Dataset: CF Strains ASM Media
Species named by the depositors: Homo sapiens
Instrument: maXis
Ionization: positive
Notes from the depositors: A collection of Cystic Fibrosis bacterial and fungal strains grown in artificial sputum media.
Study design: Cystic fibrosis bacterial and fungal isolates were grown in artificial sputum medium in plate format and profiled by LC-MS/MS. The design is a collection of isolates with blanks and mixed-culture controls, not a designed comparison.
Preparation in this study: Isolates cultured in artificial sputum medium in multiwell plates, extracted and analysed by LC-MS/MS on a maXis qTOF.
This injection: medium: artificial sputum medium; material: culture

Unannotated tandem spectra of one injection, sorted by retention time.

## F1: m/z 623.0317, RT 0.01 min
289.9419 | 163
291.9268 | 180
331.9546 | 220
353.9532 | 163
373.9663 | 138
393.9795 | 320
395.9636 | 205
413.9743 | 232
415.9747 | 211
455.9866 | 247
475.9978 | 356
477.9857 | 285
478.9898 | 194
540.0047 | 1000
541.0042 | 268
558.0171 | 410
559.0287 | 157
623.0333 | 965

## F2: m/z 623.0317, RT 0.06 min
145.9343 | 161
184.9602 | 161
189.9734 | 143
260.7220 | 152
331.9504 | 199
374.9551 | 148
411.9898 | 234
414.9737 | 285
415.9743 | 146
455.9930 | 314
475.9982 | 188
476.9985 | 212
477.9877 | 422
540.0049 | 1000
541.0054 | 152
558.0123 | 404
559.0321 | 258
623.0318 | 902

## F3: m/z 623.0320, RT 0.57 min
156.1570 | 176
270.9895 | 160
293.1599 | 146
312.0094 | 180
333.9625 | 144
344.9531 | 142
393.9737 | 408
413.9844 | 225
415.9728 | 200
455.9866 | 245
475.9968 | 333
477.9870 | 277
478.9943 | 214
507.0298 | 144
540.0073 | 1000
541.0059 | 146
558.0197 | 200
623.0319 | 718

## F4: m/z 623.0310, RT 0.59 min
136.0600 | 138
146.0039 | 187
162.9205 | 181
210.9189 | 136
269.9368 | 181
285.9685 | 160
331.0119 | 140
349.9773 | 138
371.9664 | 202
413.9720 | 164
415.9711 | 349
435.9809 | 181
475.9908 | 160
477.9899 | 572
540.0074 | 1000
541.0056 | 149
558.0268 | 219
623.0312 | 636

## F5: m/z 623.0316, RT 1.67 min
127.9915 | 171
231.0520 | 154
270.0055 | 157
290.9276 | 154
291.0162 | 154
393.9724 | 355
413.9796 | 203
415.9738 | 217
435.8567 | 159
455.9904 | 154
457.9756 | 220
475.9896 | 346
477.9898 | 769
494.0077 | 187
540.0033 | 663
541.0232 | 203
558.0192 | 638
623.0327 | 1000

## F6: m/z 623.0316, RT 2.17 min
186.9592 | 184
229.9324 | 173
289.9480 | 229
290.9280 | 333
308.9376 | 200
336.9333 | 179
349.9720 | 221
393.9724 | 197
413.9723 | 235
415.9736 | 208
455.9819 | 331
457.9955 | 227
475.9882 | 392
477.9940 | 349
500.3513 | 176
540.0035 | 1000
558.0248 | 448
623.0328 | 933

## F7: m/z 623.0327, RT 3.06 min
199.1087 | 172
270.9768 | 154
291.9403 | 159
351.9666 | 162
353.2253 | 172
413.9693 | 169
415.9801 | 227
455.9923 | 164
477.9938 | 285
538.0394 | 164
540.0083 | 1000
541.0049 | 159
542.0121 | 154
558.0235 | 159
559.0125 | 157
574.1002 | 157
612.2647 | 157
623.0300 | 841

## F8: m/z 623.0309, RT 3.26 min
84.0847 | 206
99.0458 | 200
179.1563 | 184
208.9616 | 230
209.9674 | 173
224.0595 | 171
292.0955 | 198
331.9567 | 336
393.9716 | 247
399.1957 | 209
417.9830 | 179
475.9968 | 342
476.9966 | 176
477.9839 | 575
540.0084 | 927
541.0058 | 407
558.0142 | 268
623.0338 | 1000

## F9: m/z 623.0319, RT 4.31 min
132.0966 | 151
216.1270 | 129
246.8938 | 129
290.9242 | 133
351.9603 | 133
353.7024 | 131
392.0434 | 131
393.9755 | 427
413.9760 | 274
415.9715 | 274
477.9936 | 439
478.2965 | 149
540.0070 | 855
541.0065 | 151
541.1093 | 133
558.0157 | 601
607.9529 | 139
623.0317 | 1000

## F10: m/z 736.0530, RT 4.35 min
115.0392 | 173
223.1083 | 91
230.1163 | 100
243.1939 | 98
408.1216 | 88
519.9481 | 93
524.8367 | 118
541.9742 | 88
545.9520 | 90
573.8136 | 96
587.8597 | 88
610.8333 | 91
622.9639 | 110
630.6778 | 103
644.0128 | 1000
645.0151 | 126
653.7181 | 93
682.2972 | 93

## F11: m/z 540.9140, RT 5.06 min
153.0009 | 326
200.9551 | 125
202.9524 | 315
210.0692 | 362
274.0322 | 122
299.1105 | 78
352.9479 | 744
353.9531 | 174
354.9463 | 762
355.9533 | 169
379.0338 | 1000
380.0356 | 337
381.0315 | 831
382.0337 | 203
442.9259 | 74
444.9233 | 110
538.9180 | 227
540.9106 | 549

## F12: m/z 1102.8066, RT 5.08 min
315.1634 | 82
482.9449 | 63
540.9174 | 67
541.9180 | 73
542.9095 | 357
560.8984 | 710
561.8947 | 119
561.9666 | 72
562.8972 | 1000
563.0603 | 68
563.8971 | 302
563.9584 | 58
564.8916 | 317
564.9962 | 75
565.8982 | 102
566.6067 | 62
580.9066 | 72
603.9146 | 59

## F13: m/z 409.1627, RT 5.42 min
95.0879 | 113
112.0399 | 117
114.0392 | 122
117.0692 | 128
154.0427 | 128
161.1316 | 122
164.9345 | 145
175.1479 | 117
195.0341 | 115
197.1413 | 155
200.0996 | 130
218.8766 | 111
242.9985 | 111
280.8450 | 120
289.1113 | 117
292.2685 | 111
309.1715 | 115
409.1607 | 1000

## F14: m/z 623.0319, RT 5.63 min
186.9608 | 175
188.9911 | 175
203.1174 | 172
292.9522 | 164
331.9555 | 248
351.9498 | 277
393.9671 | 217
396.9469 | 178
409.1622 | 541
410.1627 | 303
413.9807 | 245
416.9391 | 170
477.9877 | 337
540.0079 | 457
541.0028 | 243
558.0126 | 253
621.4193 | 1000
623.0297 | 765

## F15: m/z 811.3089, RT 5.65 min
147.0724 | 21
155.0016 | 21
251.1189 | 21
340.0713 | 26
409.1640 | 109
410.1623 | 26
423.7493 | 21
425.1359 | 1000
426.1389 | 372
427.1377 | 130
428.1333 | 37
428.1883 | 24
436.9612 | 21
486.6579 | 26

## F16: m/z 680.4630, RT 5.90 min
115.0412 | 331
117.0971 | 441
188.9594 | 273
258.9530 | 370
289.0861 | 331
296.1622 | 318
301.0156 | 279
400.3000 | 351
437.1850 | 318
438.1998 | 299
453.1823 | 266
476.9535 | 286
504.3381 | 292
509.3682 | 266
567.0049 | 325
622.9978 | 344
678.8893 | 331
680.4603 | 1000

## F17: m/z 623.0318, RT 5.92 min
125.9933 | 202
129.9509 | 218
134.0111 | 192
309.7487 | 208
311.9497 | 196
325.1863 | 196
325.8893 | 243
343.1537 | 230
353.9551 | 199
393.9649 | 249
415.9729 | 215
452.1072 | 215
475.9909 | 293
478.9980 | 205
529.3502 | 202
540.0027 | 1000
558.0172 | 722
623.0334 | 827

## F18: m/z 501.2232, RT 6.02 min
175.0139 | 122
180.0167 | 66
192.8501 | 87
202.1238 | 120
225.1050 | 77
292.6834 | 87
306.2009 | 78
327.9486 | 96
359.2267 | 85
371.2116 | 66
380.2238 | 98
386.1617 | 77
395.2101 | 84
409.1745 | 1000
409.8742 | 70
410.1771 | 152
411.1723 | 92
499.3245 | 71

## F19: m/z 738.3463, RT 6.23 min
119.0859 | 282
139.0347 | 160
166.0947 | 116
173.1229 | 131
184.0738 | 249
193.0515 | 129
294.2054 | 140
295.1506 | 124
304.0168 | 127
324.1440 | 220
325.1609 | 144
376.0296 | 129
433.1588 | 124
437.1944 | 1000
438.1981 | 240
511.3713 | 131
578.2500 | 122
644.0094 | 236

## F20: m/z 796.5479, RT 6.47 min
134.9954 | 312
185.1412 | 398
196.0960 | 253
224.0800 | 301
226.0273 | 290
230.0346 | 247
262.9025 | 317
301.0053 | 237
381.1426 | 231
482.0157 | 253
605.5333 | 237
606.5560 | 307
641.6973 | 226
648.9739 | 349
682.9872 | 301
710.1144 | 242
761.0543 | 274
796.5497 | 1000

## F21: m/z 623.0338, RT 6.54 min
168.0580 | 151
220.0903 | 156
248.9911 | 171
266.9344 | 144
331.9576 | 187
362.2249 | 144
364.2517 | 160
373.9732 | 204
415.9745 | 413
427.1898 | 153
433.9709 | 156
455.9914 | 351
477.9860 | 202
540.0062 | 1000
541.0569 | 142
558.0223 | 431
621.4203 | 196
623.0330 | 535

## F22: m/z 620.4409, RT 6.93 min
131.8386 | 224
233.1864 | 228
248.9973 | 201
268.9190 | 201
283.0163 | 409
292.9184 | 185
310.0114 | 211
331.9516 | 472
354.9448 | 271
413.9676 | 251
475.9903 | 287
477.9963 | 399
496.9810 | 185
503.1952 | 228
540.0041 | 1000
559.0114 | 327
560.2623 | 244
615.8896 | 214

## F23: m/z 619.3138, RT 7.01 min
78.9877 | 213
133.0878 | 255
177.1136 | 213
212.9158 | 228
242.0856 | 243
277.2195 | 240
312.7790 | 221
333.9554 | 224
382.2151 | 251
392.0397 | 285
415.9723 | 357
451.2415 | 221
475.9914 | 312
477.9898 | 445
540.0089 | 1000
558.0128 | 376
584.2846 | 251
619.3069 | 985

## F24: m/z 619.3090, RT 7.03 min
103.0056 | 385
133.0992 | 333
140.1410 | 307
149.0971 | 375
166.0872 | 370
186.1084 | 380
250.9174 | 349
284.1899 | 297
289.9626 | 380
290.0066 | 307
331.9513 | 531
349.1711 | 328
386.0955 | 318
415.9756 | 521
475.9937 | 406
540.0055 | 818
558.0237 | 662
619.3126 | 1000

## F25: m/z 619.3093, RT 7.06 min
126.0626 | 354
149.0123 | 370
206.9655 | 392
251.9641 | 387
271.0029 | 332
275.1747 | 376
341.3024 | 332
393.9765 | 751
395.9658 | 370
421.2165 | 442
433.9773 | 387
477.9919 | 972
494.0048 | 381
539.4003 | 370
540.0085 | 1000
541.0189 | 376
558.0148 | 354
602.0569 | 326

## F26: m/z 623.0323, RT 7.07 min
125.9924 | 267
203.0536 | 281
265.0089 | 240
283.0217 | 490
291.9419 | 240
328.9760 | 264
342.3109 | 267
351.9630 | 271
393.9723 | 524
443.2527 | 375
455.9839 | 271
457.9809 | 302
475.9898 | 253
477.9907 | 986
540.0056 | 1000
558.0149 | 354
620.3151 | 243
623.0312 | 795

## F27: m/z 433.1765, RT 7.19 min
91.0538 | 133
104.9291 | 120
105.0731 | 120
107.0801 | 87
108.0862 | 102
119.0863 | 1000
120.0928 | 122
137.1008 | 112
169.0178 | 133
171.1020 | 110
175.0771 | 106
202.1125 | 106
242.2742 | 100
264.2615 | 98
264.9502 | 116
265.1735 | 104
286.0090 | 100
390.2115 | 93

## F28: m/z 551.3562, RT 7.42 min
139.1075 | 143
183.1024 | 113
199.0917 | 158
242.2805 | 106
242.9152 | 143
243.1290 | 147
276.1145 | 119
281.1120 | 89
300.8058 | 147
307.1550 | 95
315.0718 | 113
319.2136 | 141
393.2213 | 113
421.2285 | 130
465.2415 | 158
503.0229 | 100
544.9543 | 89
551.3561 | 1000

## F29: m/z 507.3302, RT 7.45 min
119.0825 | 82
123.1229 | 99
124.1106 | 89
136.0555 | 86
137.0544 | 199
144.1342 | 94
180.9007 | 96
183.0782 | 86
184.0990 | 118
215.0822 | 110
285.1291 | 91
319.1781 | 99
345.2081 | 84
387.1666 | 87
396.0171 | 108
435.2429 | 98
461.2604 | 103
507.3258 | 1000

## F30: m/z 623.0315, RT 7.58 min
146.9832 | 182
164.9593 | 185
252.2637 | 185
264.2711 | 179
290.9178 | 179
292.9336 | 321
360.9468 | 176
413.9731 | 361
415.9808 | 193
417.1137 | 193
470.4774 | 187
475.9947 | 187
477.9915 | 241
540.0074 | 727
558.0092 | 358
574.3613 | 196
620.4542 | 284
623.0394 | 1000
